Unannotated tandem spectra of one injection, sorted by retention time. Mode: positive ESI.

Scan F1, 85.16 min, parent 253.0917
[151.028,0.075 / 169.091,0.063 / 176.920,0.123 / 191.152,0.105 / 192.991,1.000 / 195.051,0.286 / 197.101,0.115 / 207.173,0.062 / 208.918,0.047 / 211.088,0.785 / 217.171,0.085 / 221.181,0.066 / 225.150,0.057 / 235.132,0.622]

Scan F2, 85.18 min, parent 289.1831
[107.070,0.190 / 161.189,0.072 / 165.084,0.087 / 175.095,0.078 / 187.064,0.079 / 224.857,0.108 / 229.036,1.000 / 230.080,0.340 / 233.172,0.121 / 243.262,0.096 / 247.186,0.118 / 261.219,0.105 / 271.199,0.707 / 272.182,0.164]

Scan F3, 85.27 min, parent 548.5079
[237.197,0.132 / 312.318,0.282 / 313.314,0.178 / 339.190,0.160 / 408.188,0.137 / 438.307,0.117 / 474.778,0.172 / 475.536,0.510 / 487.862,0.175 / 489.488,0.121 / 491.068,0.211 / 520.437,0.189 / 530.667,1.000 / 531.568,0.934]

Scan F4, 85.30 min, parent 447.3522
[85.106,0.262 / 99.095,0.165 / 141.082,0.805 / 148.964,0.082 / 289.096,1.000 / 307.203,0.395]

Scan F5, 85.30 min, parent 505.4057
[179.151,0.106 / 255.227,0.192 / 341.253,0.098 / 361.292,0.101 / 407.442,0.106 / 412.230,0.119 / 425.907,0.101 / 432.931,0.114 / 443.343,0.160 / 445.523,0.108 / 477.777,0.171 / 487.488,0.924 / 488.305,1.000 / 497.234,0.150]

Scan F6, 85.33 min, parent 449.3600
[141.078,0.724 / 142.139,0.614 / 143.153,0.151 / 149.171,0.068 / 151.059,0.058 / 289.096,0.461 / 290.185,0.999 / 291.173,1.000 / 307.270,0.127 / 308.185,0.470 / 309.196,0.410 / 389.359,0.063 / 431.352,0.324 / 432.306,0.099]

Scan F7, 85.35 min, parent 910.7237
[333.166,0.381 / 482.334,0.511 / 579.758,0.641 / 593.304,0.390 / 608.963,0.727 / 609.587,0.546 / 651.760,0.599 / 692.359,0.463 / 772.631,0.421 / 850.402,0.531 / 866.779,0.512 / 867.574,0.430 / 892.791,1.000 / 893.855,0.591]

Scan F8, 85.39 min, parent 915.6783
[363.340,0.293 / 423.189,0.327 / 469.249,0.824 / 509.424,0.338 / 631.854,0.319 / 648.756,0.298 / 689.725,0.300 / 693.702,0.353 / 741.926,0.520 / 762.043,0.415 / 851.907,0.303 / 855.966,0.424 / 880.273,0.697 / 897.815,1.000]

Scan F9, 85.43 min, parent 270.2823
[156.162,0.044 / 158.169,1.000 / 172.183,0.059 / 196.220,0.028 / 210.256,0.083 / 211.173,0.059 / 212.250,0.049 / 224.234,0.041 / 225.221,0.031 / 228.243,0.114 / 235.183,0.029 / 252.257,0.536 / 253.220,0.161]

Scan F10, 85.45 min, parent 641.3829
[195.089,0.723 / 283.301,0.435 / 369.318,0.153 / 371.368,0.175 / 423.334,0.186 / 459.428,0.157 / 501.232,0.275 / 543.565,0.149 / 581.608,0.333 / 583.666,0.271 / 605.480,0.290 / 622.830,0.551 / 623.656,1.000 / 624.553,0.682]

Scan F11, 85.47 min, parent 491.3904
[329.282,0.073 / 341.137,0.089 / 361.318,0.072 / 379.369,0.095 / 386.943,0.071 / 431.440,0.294 / 449.325,0.102 / 450.258,0.101 / 453.147,0.086 / 455.102,0.419 / 472.673,0.073 / 473.440,1.000 / 474.264,0.203 / 482.920,0.211]

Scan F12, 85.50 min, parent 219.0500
[77.076,0.138 / 100.110,0.040 / 123.137,0.048 / 135.174,0.119 / 141.056,1.000 / 145.169,0.051 / 147.112,0.040 / 159.020,0.096 / 163.173,0.119 / 175.228,0.105 / 177.206,0.282 / 191.072,0.079 / 201.244,0.431 / 201.880,0.052]

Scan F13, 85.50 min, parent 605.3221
[121.102,0.083 / 159.082,0.209 / 193.043,0.065 / 213.166,0.160 / 215.145,0.352 / 223.054,0.338 / 241.064,0.081 / 243.177,0.126 / 271.208,0.816 / 279.117,1.000 / 297.128,0.105 / 335.181,0.300 / 343.089,0.084 / 605.320,0.177]

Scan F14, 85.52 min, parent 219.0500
[83.060,0.062 / 135.077,0.097 / 137.169,0.031 / 140.993,1.000 / 141.950,0.027 / 153.176,0.038 / 159.120,0.120 / 163.163,0.264 / 173.134,0.069 / 176.992,0.133 / 177.923,0.041 / 191.147,0.111 / 201.161,0.233 / 202.177,0.044]

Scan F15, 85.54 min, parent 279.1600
[135.115,0.084 / 149.042,0.324 / 167.095,0.198 / 195.204,0.093 / 205.213,0.795 / 219.173,0.123 / 222.192,0.058 / 223.280,0.190 / 233.272,0.119 / 235.237,0.069 / 251.151,0.060 / 261.286,1.000 / 262.220,0.109 / 263.234,0.060]

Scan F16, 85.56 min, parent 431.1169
[98.985,1.000 / 107.855,0.023 / 109.103,0.024 / 195.038,0.047 / 208.955,0.206 / 210.952,0.106 / 246.031,0.025 / 306.930,0.030 / 311.298,0.045 / 316.929,0.139 / 349.703,0.020 / 361.028,0.047 / 413.081,0.454]

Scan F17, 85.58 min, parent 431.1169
[195.215,0.062 / 208.902,0.093 / 211.010,0.080 / 237.025,0.717 / 311.266,0.085 / 318.934,0.487 / 319.958,0.053 / 320.913,0.831 / 343.028,0.176 / 371.233,0.152 / 375.227,0.059 / 404.340,0.039 / 413.094,1.000 / 414.111,0.212]

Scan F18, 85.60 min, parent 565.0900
[237.151,0.115 / 271.211,0.101 / 279.269,0.079 / 281.322,0.170 / 282.264,0.077 / 295.176,0.102 / 308.296,0.082 / 309.319,0.433 / 335.312,0.080 / 371.034,1.000 / 509.295,0.837 / 546.568,0.206 / 547.588,0.657 / 548.481,0.263]

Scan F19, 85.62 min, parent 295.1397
[177.213,0.052 / 193.190,0.065 / 207.063,0.075 / 217.223,0.074 / 219.153,0.043 / 235.030,0.237 / 236.094,0.062 / 237.130,0.116 / 239.259,0.058 / 259.182,0.159 / 263.266,0.074 / 267.139,0.081 / 277.171,1.000 / 278.156,0.282]

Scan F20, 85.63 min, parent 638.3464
[92.989,0.027 / 93.031,0.025 / 164.850,0.032 / 202.810,0.030 / 283.263,0.049 / 311.297,0.055 / 338.031,0.033 / 393.092,0.080 / 394.092,0.060 / 525.181,0.102 / 526.190,0.208 / 530.208,0.026 / 581.249,0.114 / 582.252,1.000]

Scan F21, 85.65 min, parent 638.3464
[525.432,0.032 / 526.323,0.076 / 581.408,0.167 / 582.364,1.000 / 583.274,0.070 / 619.796,0.083 / 620.781,0.124 / 621.600,0.193 / 629.393,0.021]

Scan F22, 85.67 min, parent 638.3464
[283.293,0.030 / 311.344,0.022 / 526.334,0.031 / 578.721,0.022 / 581.310,0.163 / 582.291,1.000 / 583.310,0.063 / 619.882,0.041 / 620.708,0.060 / 621.506,0.199]

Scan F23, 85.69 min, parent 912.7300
[410.423,0.436 / 541.432,0.392 / 564.371,0.368 / 630.713,0.489 / 652.523,0.461 / 700.600,0.622 / 831.848,0.542 / 832.650,0.538 / 833.924,0.476 / 837.914,0.489 / 853.233,0.634 / 883.078,0.579 / 894.815,1.000 / 895.835,0.658]

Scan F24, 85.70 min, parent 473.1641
[116.969,0.198 / 195.038,1.000 / 214.040,0.046 / 237.086,0.422 / 244.125,0.043 / 251.746,0.044 / 441.024,0.050]

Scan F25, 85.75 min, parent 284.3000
[158.098,0.726 / 170.201,0.063 / 223.104,0.044 / 224.213,0.137 / 228.275,0.067 / 239.269,0.076 / 241.188,0.070 / 242.110,0.046 / 248.241,0.041 / 249.302,0.471 / 256.322,0.611 / 266.159,0.463 / 267.226,1.000 / 268.088,0.067]

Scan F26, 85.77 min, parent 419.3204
[127.070,0.574 / 141.078,0.096 / 149.067,0.222 / 167.127,0.061 / 261.080,0.234 / 275.062,1.000 / 279.181,0.048 / 289.248,0.129 / 293.169,0.303 / 359.299,0.065 / 376.432,0.054 / 377.305,0.052 / 401.221,0.288 / 402.382,0.152]

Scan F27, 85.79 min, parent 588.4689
[142.133,0.323 / 283.305,0.138 / 420.490,0.214 / 458.497,0.155 / 459.311,0.119 / 528.521,0.476 / 529.602,0.267 / 538.622,0.137 / 544.523,0.122 / 545.613,0.136 / 552.327,0.175 / 553.282,0.178 / 570.599,1.000 / 571.531,0.979]

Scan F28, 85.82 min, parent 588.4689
[128.028,0.132 / 142.127,0.506 / 307.284,0.091 / 385.193,0.172 / 515.358,0.119 / 528.415,0.176 / 529.058,0.096 / 530.557,0.128 / 543.604,0.108 / 553.580,0.179 / 566.509,0.096 / 570.372,0.622 / 571.488,1.000 / 572.232,0.170]

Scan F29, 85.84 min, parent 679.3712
[393.330,0.099 / 397.289,0.082 / 405.278,0.069 / 425.208,0.070 / 461.383,0.084 / 493.536,0.065 / 585.263,0.073 / 603.681,0.062 / 619.479,0.096 / 621.575,0.061 / 622.548,0.079 / 623.648,0.187 / 661.460,1.000 / 662.544,0.690]

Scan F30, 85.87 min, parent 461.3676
[83.114,0.045 / 85.100,0.285 / 99.084,0.403 / 113.116,0.072 / 141.129,0.657 / 148.978,0.136 / 155.102,0.473 / 167.103,0.056 / 289.104,1.000 / 303.104,0.662 / 307.278,0.319 / 321.153,0.363 / 329.125,0.031 / 443.512,0.096]

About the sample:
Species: Mus musculus
MS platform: LTQ Orbitrap Velos
Preparation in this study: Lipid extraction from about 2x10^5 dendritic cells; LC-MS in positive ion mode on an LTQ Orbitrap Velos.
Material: dendritic cells
Treatment: West Nile virus wild type (WNV-NY)
Method: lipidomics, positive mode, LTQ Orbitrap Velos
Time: 8 h
Title: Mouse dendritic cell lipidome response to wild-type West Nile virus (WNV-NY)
